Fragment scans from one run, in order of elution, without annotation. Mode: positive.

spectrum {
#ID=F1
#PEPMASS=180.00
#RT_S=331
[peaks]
174.998 / 13
174.985 / 67
156.987 / 100
}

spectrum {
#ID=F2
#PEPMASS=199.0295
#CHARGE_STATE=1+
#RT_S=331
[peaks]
176.013 / 26
158.003 / 47
125.002 / 100
106.992 / 45
97.008 / 20
78.997 / 4
}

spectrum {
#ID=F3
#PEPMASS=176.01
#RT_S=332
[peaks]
176.013 / 15
166.029 / 5
158.003 / 23
148.018 / 7
125.002 / 100
106.992 / 39
97.008 / 25
78.997 / 4
}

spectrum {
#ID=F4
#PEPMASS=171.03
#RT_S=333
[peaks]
148.019 / 100
130.008 / 57
120.024 / 46
97.008 / 76
78.997 / 10
}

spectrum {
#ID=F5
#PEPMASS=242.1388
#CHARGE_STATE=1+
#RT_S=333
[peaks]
236.975 / 16
225.112 / 33
208.980 / 13
207.102 / 65
189.091 / 61
179.107 / 100
165.091 / 41
161.096 / 36
153.091 / 39
147.080 / 15
125.096 / 14
119.086 / 25
111.044 / 21
107.086 / 13
}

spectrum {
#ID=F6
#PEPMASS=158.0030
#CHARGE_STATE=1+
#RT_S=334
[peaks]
125.002 / 100
106.992 / 53
97.008 / 44
78.997 / 11
}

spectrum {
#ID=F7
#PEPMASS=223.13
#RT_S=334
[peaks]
223.133 / 9
196.982 / 4
194.966 / 17
178.971 / 100
166.971 / 7
163.112 / 4
}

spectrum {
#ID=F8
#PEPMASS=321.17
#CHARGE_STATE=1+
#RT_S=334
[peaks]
321.169 / 84
303.159 / 100
285.148 / 43
275.164 / 32
257.153 / 55
229.123 / 23
215.143 / 27
179.107 / 23
173.096 / 23
171.117 / 22
161.096 / 22
121.101 / 31
119.086 / 24
107.086 / 22
}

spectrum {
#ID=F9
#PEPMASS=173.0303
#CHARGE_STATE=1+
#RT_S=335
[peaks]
150.014 / 100
132.004 / 20
122.019 / 65
99.003 / 11
}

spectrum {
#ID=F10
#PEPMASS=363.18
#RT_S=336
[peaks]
363.181 / 59
345.172 / 25
345.133 / 23
327.160 / 14
299.164 / 16
299.128 / 15
171.117 / 13
157.102 / 16
153.091 / 18
139.076 / 16
121.065 / 21
95.049 / 14
93.070 / 100
79.055 / 17
}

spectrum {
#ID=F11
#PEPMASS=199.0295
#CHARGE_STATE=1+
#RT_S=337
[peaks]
176.013 / 26
158.003 / 46
125.002 / 100
106.992 / 46
97.008 / 19
78.997 / 4
}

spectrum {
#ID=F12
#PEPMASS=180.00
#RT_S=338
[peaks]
174.998 / 15
174.985 / 71
162.055 / 15
156.987 / 100
}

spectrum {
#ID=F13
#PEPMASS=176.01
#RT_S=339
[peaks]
176.013 / 16
166.029 / 6
158.003 / 23
148.018 / 8
125.002 / 100
106.992 / 39
97.008 / 26
78.997 / 5
}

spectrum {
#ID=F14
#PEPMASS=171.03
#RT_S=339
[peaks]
148.019 / 100
130.008 / 59
120.024 / 47
97.008 / 79
78.997 / 11
}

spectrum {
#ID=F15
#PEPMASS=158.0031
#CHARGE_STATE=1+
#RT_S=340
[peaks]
125.002 / 100
106.992 / 54
97.008 / 45
78.997 / 13
}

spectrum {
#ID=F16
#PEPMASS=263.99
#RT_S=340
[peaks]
241.105 / 6
240.972 / 23
235.993 / 4
222.961 / 100
178.971 / 14
173.006 / 7
}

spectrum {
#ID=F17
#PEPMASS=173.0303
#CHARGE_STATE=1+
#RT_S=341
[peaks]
150.014 / 100
132.004 / 20
122.019 / 65
99.003 / 11
}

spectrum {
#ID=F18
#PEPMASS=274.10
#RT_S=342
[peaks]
251.089 / 79
182.990 / 100
173.006 / 31
168.974 / 13
166.995 / 100
135.117 / 8
}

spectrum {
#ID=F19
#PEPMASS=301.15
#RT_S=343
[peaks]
272.943 / 11
269.128 / 100
254.105 / 5
244.948 / 6
241.135 / 8
240.126 / 9
226.110 / 5
}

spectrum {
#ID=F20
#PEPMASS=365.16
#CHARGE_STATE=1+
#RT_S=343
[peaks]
365.158 / 100
347.187 / 25
347.149 / 48
329.174 / 23
329.138 / 35
319.154 / 37
301.143 / 38
283.133 / 33
273.148 / 23
255.139 / 25
241.122 / 26
119.086 / 23
107.086 / 27
93.070 / 38
}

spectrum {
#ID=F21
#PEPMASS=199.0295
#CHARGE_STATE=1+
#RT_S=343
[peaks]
176.013 / 27
158.003 / 48
125.002 / 100
106.992 / 44
97.008 / 19
78.997 / 4
}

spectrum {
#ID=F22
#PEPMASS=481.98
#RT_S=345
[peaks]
481.983 / 100
436.925 / 19
408.930 / 54
329.005 / 5
310.020 / 8
302.951 / 4
282.025 / 14
281.017 / 13
267.002 / 4
263.007 / 5
254.966 / 7
253.958 / 5
238.971 / 4
202.099 / 8
}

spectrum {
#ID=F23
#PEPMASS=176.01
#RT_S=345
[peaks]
176.013 / 15
166.029 / 6
158.003 / 24
148.019 / 8
125.003 / 100
106.992 / 39
97.008 / 25
78.997 / 5
}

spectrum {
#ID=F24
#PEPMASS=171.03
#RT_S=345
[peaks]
148.019 / 100
130.008 / 59
120.024 / 46
97.008 / 77
78.997 / 11
}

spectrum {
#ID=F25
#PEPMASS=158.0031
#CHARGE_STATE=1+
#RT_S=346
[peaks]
125.002 / 100
106.992 / 53
97.008 / 44
78.997 / 12
}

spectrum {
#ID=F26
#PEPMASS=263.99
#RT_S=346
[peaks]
241.105 / 6
240.972 / 24
235.993 / 5
222.961 / 100
178.971 / 14
173.006 / 8
}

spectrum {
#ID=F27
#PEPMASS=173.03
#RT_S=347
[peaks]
150.014 / 100
132.004 / 21
122.019 / 64
99.003 / 12
}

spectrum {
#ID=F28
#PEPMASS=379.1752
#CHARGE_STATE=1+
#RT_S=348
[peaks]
379.175 / 100
361.165 / 47
361.126 / 25
343.155 / 48
333.132 / 29
315.159 / 35
315.123 / 26
301.144 / 22
297.149 / 34
269.152 / 27
255.138 / 30
145.102 / 27
107.086 / 25
105.070 / 25
}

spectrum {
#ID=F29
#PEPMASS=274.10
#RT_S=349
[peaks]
257.138 / 7
251.089 / 83
184.986 / 6
182.990 / 100
173.006 / 30
168.991 / 11
168.974 / 15
166.995 / 95
}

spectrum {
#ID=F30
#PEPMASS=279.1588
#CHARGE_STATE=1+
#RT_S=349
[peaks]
279.159 / 100
261.149 / 16
251.164 / 8
233.154 / 10
223.097 / 12
219.138 / 11
205.086 / 8
201.127 / 8
195.102 / 10
193.123 / 16
177.091 / 10
175.112 / 20
163.076 / 9
137.060 / 31
}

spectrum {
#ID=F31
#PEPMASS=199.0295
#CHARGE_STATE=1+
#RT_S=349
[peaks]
176.013 / 27
158.003 / 47
125.002 / 100
106.992 / 45
97.008 / 19
78.997 / 4
}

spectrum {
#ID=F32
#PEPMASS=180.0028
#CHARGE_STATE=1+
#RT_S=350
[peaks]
174.998 / 14
174.985 / 67
162.037 / 13
156.987 / 100
135.117 / 6
116.002 / 5
97.992 / 5
}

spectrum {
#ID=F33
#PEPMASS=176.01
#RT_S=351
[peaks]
176.013 / 15
166.029 / 6
158.003 / 23
148.018 / 8
125.002 / 100
106.992 / 40
97.008 / 26
78.997 / 5
}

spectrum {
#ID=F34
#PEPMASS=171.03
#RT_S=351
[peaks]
148.019 / 100
130.008 / 57
120.024 / 46
97.008 / 72
78.997 / 10
}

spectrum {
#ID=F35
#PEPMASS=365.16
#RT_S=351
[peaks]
365.159 / 100
347.150 / 54
329.138 / 32
319.154 / 26
301.144 / 56
283.133 / 24
273.149 / 23
255.138 / 34
241.123 / 22
227.143 / 22
157.101 / 23
145.101 / 25
119.086 / 26
107.086 / 22
}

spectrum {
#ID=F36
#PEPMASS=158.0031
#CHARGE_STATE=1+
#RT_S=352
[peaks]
125.002 / 100
106.992 / 55
97.008 / 46
78.997 / 12
}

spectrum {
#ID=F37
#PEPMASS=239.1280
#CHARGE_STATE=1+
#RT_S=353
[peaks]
239.128 / 91
221.118 / 30
197.117 / 39
193.122 / 27
179.107 / 73
161.096 / 42
155.071 / 47
139.075 / 100
137.096 / 43
119.086 / 31
113.060 / 30
107.086 / 30
97.065 / 59
83.049 / 31
}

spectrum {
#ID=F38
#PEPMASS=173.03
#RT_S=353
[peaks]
150.014 / 100
132.004 / 21
122.019 / 66
99.003 / 11
}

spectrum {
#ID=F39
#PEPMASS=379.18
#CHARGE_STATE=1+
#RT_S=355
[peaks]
379.175 / 100
361.166 / 45
361.126 / 23
343.155 / 37
333.170 / 24
333.132 / 21
315.159 / 35
297.148 / 27
269.154 / 24
255.139 / 20
241.123 / 20
157.102 / 22
135.081 / 22
119.085 / 21
}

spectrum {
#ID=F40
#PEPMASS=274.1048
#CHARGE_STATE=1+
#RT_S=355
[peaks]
274.104 / 12
251.089 / 81
182.990 / 100
173.006 / 27
168.975 / 15
166.995 / 94
}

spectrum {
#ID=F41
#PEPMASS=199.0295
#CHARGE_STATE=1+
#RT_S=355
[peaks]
176.013 / 26
158.003 / 47
125.002 / 100
106.992 / 45
97.008 / 19
78.997 / 4
}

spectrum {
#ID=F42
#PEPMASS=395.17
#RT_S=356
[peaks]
395.169 / 100
377.160 / 76
359.149 / 45
349.158 / 40
349.131 / 43
331.154 / 87
313.143 / 44
199.112 / 40
173.096 / 43
157.101 / 45
133.101 / 38
119.086 / 52
109.065 / 40
93.070 / 40
}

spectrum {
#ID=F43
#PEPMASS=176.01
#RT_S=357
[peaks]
176.013 / 15
166.029 / 6
158.003 / 23
148.019 / 8
125.003 / 100
106.992 / 39
97.008 / 26
78.997 / 5
}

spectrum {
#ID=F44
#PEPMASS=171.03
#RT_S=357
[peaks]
148.019 / 100
130.008 / 56
120.024 / 45
97.008 / 75
78.997 / 10
}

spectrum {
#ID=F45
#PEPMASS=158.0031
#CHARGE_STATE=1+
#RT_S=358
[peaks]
125.002 / 100
106.992 / 53
97.008 / 44
78.997 / 11
}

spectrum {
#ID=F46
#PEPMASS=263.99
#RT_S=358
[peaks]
241.105 / 8
240.972 / 23
235.993 / 5
222.961 / 100
178.971 / 14
173.006 / 9
}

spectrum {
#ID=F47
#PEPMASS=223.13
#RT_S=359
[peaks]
196.982 / 4
194.966 / 17
178.971 / 100
176.981 / 4
166.971 / 7
}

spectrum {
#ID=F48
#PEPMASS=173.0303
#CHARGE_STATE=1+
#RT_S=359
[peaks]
150.014 / 100
132.004 / 21
122.019 / 65
99.003 / 11
}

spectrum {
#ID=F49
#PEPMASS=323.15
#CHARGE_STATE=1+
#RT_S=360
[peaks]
323.147 / 100
305.175 / 47
305.138 / 50
277.143 / 38
259.133 / 34
231.139 / 37
217.123 / 31
171.117 / 29
145.102 / 31
133.101 / 30
119.086 / 31
107.086 / 38
93.070 / 38
81.070 / 28
}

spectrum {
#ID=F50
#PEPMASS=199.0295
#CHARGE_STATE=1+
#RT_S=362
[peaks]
176.013 / 26
158.003 / 47
125.002 / 100
106.992 / 45
97.008 / 19
78.997 / 4
}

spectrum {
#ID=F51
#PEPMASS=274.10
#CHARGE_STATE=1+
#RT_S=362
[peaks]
251.089 / 100
219.061 / 7
182.990 / 95
173.006 / 28
168.975 / 15
166.995 / 87
}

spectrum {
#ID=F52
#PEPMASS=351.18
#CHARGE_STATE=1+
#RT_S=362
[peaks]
351.180 / 100
333.167 / 53
333.136 / 43
315.159 / 57
305.137 / 40
287.164 / 50
287.127 / 40
269.154 / 36
245.154 / 34
161.097 / 33
157.101 / 33
119.086 / 35
109.065 / 34
107.086 / 32
}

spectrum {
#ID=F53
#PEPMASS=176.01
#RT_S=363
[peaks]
176.013 / 15
166.029 / 6
158.003 / 23
148.019 / 8
125.003 / 100
106.992 / 40
97.008 / 26
78.997 / 5
}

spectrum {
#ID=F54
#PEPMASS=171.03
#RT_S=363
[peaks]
148.019 / 100
130.008 / 59
120.024 / 45
97.008 / 75
78.997 / 10
}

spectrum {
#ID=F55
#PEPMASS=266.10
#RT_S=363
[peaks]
243.102 / 22
243.080 / 100
242.967 / 36
225.071 / 9
224.956 / 39
222.961 / 11
214.973 / 78
198.017 / 6
196.962 / 69
194.967 / 5
193.012 / 6
186.978 / 5
175.002 / 38
139.018 / 8
}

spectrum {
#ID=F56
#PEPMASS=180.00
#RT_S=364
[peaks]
174.998 / 11
174.985 / 66
156.987 / 100
116.002 / 4
}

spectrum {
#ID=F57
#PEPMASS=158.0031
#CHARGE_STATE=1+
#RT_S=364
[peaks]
125.002 / 100
106.992 / 52
97.008 / 44
78.997 / 11
}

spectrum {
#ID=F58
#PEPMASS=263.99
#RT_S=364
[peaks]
241.105 / 9
240.972 / 23
235.993 / 5
222.961 / 100
178.971 / 15
173.006 / 10
}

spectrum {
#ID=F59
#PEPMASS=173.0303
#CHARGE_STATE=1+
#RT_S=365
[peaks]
150.014 / 100
132.004 / 20
122.019 / 64
99.003 / 11
}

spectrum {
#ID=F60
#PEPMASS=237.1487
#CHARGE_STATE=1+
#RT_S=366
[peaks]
237.149 / 100
219.138 / 9
181.086 / 17
177.128 / 10
163.076 / 10
159.117 / 30
139.075 / 4
137.060 / 6
135.080 / 6
131.086 / 4
121.065 / 6
109.065 / 4
99.044 / 4
93.070 / 4
}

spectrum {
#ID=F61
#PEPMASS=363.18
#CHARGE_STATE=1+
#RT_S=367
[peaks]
363.181 / 100
345.171 / 28
345.133 / 18
327.159 / 17
317.176 / 17
303.159 / 18
299.164 / 24
173.097 / 12
171.117 / 13
157.102 / 15
119.086 / 13
105.070 / 13
93.070 / 15
81.070 / 14
}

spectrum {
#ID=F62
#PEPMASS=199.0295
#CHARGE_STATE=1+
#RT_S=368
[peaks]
176.013 / 26
158.003 / 46
125.002 / 100
106.992 / 46
97.008 / 20
78.997 / 4
}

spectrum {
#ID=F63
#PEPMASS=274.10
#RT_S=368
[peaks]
251.089 / 77
182.990 / 100
173.006 / 29
168.975 / 13
166.995 / 93
}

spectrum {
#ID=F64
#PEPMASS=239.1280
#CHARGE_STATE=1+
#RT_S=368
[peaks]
239.128 / 72
221.118 / 76
203.107 / 35
197.117 / 35
179.107 / 70
163.076 / 37
161.096 / 47
139.076 / 35
137.096 / 88
125.096 / 100
107.086 / 48
97.065 / 37
95.086 / 43
85.029 / 88
}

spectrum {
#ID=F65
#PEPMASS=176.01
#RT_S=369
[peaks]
176.013 / 16
166.029 / 6
158.003 / 23
148.019 / 8
125.003 / 100
106.992 / 40
97.008 / 26
78.997 / 5
}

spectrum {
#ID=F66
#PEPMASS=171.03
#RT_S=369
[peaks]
148.019 / 100
130.008 / 57
120.024 / 45
97.008 / 75
78.997 / 10
}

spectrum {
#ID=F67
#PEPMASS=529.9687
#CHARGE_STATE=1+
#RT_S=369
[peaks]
529.969 / 100
484.910 / 20
456.917 / 62
358.007 / 13
330.011 / 20
329.004 / 22
314.988 / 9
310.992 / 10
302.952 / 11
301.944 / 10
286.957 / 9
203.106 / 5
202.099 / 12
185.096 / 6
}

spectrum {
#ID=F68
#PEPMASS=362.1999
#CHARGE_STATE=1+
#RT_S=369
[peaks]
362.200 / 17
344.189 / 7
298.201 / 100
280.191 / 12
210.080 / 5
192.069 / 7
128.071 / 4
118.050 / 9
110.060 / 12
100.039 / 6
}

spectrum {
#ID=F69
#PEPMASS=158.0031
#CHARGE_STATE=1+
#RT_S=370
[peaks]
125.002 / 100
106.992 / 53
97.008 / 45
78.997 / 12
}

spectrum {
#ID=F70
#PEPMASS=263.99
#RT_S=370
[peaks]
241.105 / 9
240.972 / 24
235.993 / 5
222.961 / 100
178.971 / 14
173.006 / 11
}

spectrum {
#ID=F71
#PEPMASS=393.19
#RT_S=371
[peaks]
393.190 / 100
375.178 / 44
375.143 / 54
357.170 / 30
329.171 / 46
329.145 / 44
308.259 / 37
171.118 / 30
159.081 / 30
145.101 / 30
140.144 / 51
119.086 / 35
107.086 / 32
105.070 / 30
}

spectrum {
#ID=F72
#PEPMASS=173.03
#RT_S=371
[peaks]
150.014 / 100
132.004 / 21
122.019 / 66
99.003 / 12
}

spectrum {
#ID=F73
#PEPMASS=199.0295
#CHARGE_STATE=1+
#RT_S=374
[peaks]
176.013 / 26
158.003 / 47
125.002 / 100
106.992 / 45
97.008 / 19
78.997 / 4
}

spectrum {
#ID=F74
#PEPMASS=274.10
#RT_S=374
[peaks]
251.089 / 81
182.990 / 100
173.006 / 28
168.975 / 14
166.995 / 93
}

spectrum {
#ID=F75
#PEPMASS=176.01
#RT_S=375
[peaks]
176.014 / 16
166.029 / 7
158.003 / 23
148.019 / 9
125.003 / 100
106.992 / 39
97.008 / 26
78.997 / 5
}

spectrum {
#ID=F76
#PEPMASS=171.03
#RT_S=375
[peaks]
148.019 / 100
130.008 / 58
120.024 / 47
97.008 / 77
78.997 / 10
}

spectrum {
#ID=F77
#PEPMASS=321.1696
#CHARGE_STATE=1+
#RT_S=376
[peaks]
321.169 / 100
303.159 / 53
303.123 / 17
285.149 / 28
275.164 / 29
275.128 / 16
261.148 / 38
257.154 / 26
243.138 / 19
187.112 / 16
159.118 / 18
157.101 / 16
145.102 / 17
119.086 / 19
}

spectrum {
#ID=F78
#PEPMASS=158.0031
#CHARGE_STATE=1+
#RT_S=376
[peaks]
125.002 / 100
106.992 / 53
97.008 / 44
78.997 / 13
}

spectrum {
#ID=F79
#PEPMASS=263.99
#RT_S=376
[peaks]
241.105 / 10
240.972 / 25
235.993 / 4
222.961 / 100
178.971 / 13
173.006 / 12
}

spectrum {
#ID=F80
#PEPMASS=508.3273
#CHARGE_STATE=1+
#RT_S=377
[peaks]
508.331 / 100
490.318 / 39
472.307 / 11
467.155 / 4
434.328 / 8
416.315 / 2
390.203 / 2
110.097 / 37
109.065 / 2
105.070 / 2
93.070 / 2
81.070 / 2
}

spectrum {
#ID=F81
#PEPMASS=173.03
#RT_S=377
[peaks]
150.014 / 100
132.004 / 21
122.019 / 65
99.003 / 12
}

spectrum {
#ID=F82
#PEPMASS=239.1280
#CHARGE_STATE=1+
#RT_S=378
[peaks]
239.128 / 64
221.118 / 74
203.107 / 28
197.118 / 34
179.107 / 63
163.076 / 36
161.096 / 45
139.076 / 35
137.096 / 86
125.096 / 100
107.086 / 42
97.065 / 37
95.086 / 44
85.029 / 91
}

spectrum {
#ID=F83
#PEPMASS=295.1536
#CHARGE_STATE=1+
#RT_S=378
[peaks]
295.152 / 32
277.144 / 9
263.127 / 15
259.133 / 6
249.150 / 6
231.138 / 7
221.117 / 11
217.123 / 6
189.128 / 6
161.096 / 6
127.039 / 100
119.085 / 6
107.086 / 7
99.044 / 12
}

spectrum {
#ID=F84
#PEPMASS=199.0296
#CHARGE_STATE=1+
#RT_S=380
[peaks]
176.013 / 27
158.003 / 49
125.002 / 100
106.992 / 45
97.008 / 19
78.997 / 4
}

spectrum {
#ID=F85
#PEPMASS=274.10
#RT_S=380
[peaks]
251.089 / 85
182.990 / 100
173.006 / 30
168.975 / 12
166.995 / 94
}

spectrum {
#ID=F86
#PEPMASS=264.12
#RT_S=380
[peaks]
264.121 / 6
241.105 / 11
240.972 / 23
235.993 / 4
222.961 / 100
178.971 / 13
173.006 / 13
}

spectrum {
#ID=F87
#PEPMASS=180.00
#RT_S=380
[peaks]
174.998 / 12
174.985 / 66
156.987 / 100
135.117 / 11
116.002 / 6
107.086 / 5
97.991 / 5
93.070 / 5
84.081 / 5
}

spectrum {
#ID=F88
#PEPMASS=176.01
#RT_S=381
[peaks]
176.014 / 15
166.029 / 7
158.003 / 24
148.019 / 9
125.003 / 100
106.992 / 39
97.008 / 26
78.997 / 5
}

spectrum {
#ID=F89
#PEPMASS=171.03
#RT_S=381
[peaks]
148.019 / 100
130.008 / 58
120.024 / 45
97.008 / 73
78.997 / 10
}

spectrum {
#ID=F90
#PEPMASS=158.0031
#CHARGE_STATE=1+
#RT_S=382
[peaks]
125.002 / 100
106.992 / 53
97.008 / 46
78.997 / 13
}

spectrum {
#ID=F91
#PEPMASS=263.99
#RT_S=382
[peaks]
241.105 / 12
240.972 / 24
235.993 / 5
222.961 / 100
178.971 / 14
173.006 / 13
}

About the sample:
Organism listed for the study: Pseudonitzschia
Acquired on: Q-Exactive
Study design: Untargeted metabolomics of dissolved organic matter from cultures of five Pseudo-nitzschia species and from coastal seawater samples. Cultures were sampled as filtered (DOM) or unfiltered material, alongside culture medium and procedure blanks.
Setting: coastal seawater site
Extract: unfiltered
Material: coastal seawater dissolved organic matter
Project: Pseudonitzschia Metabolomes
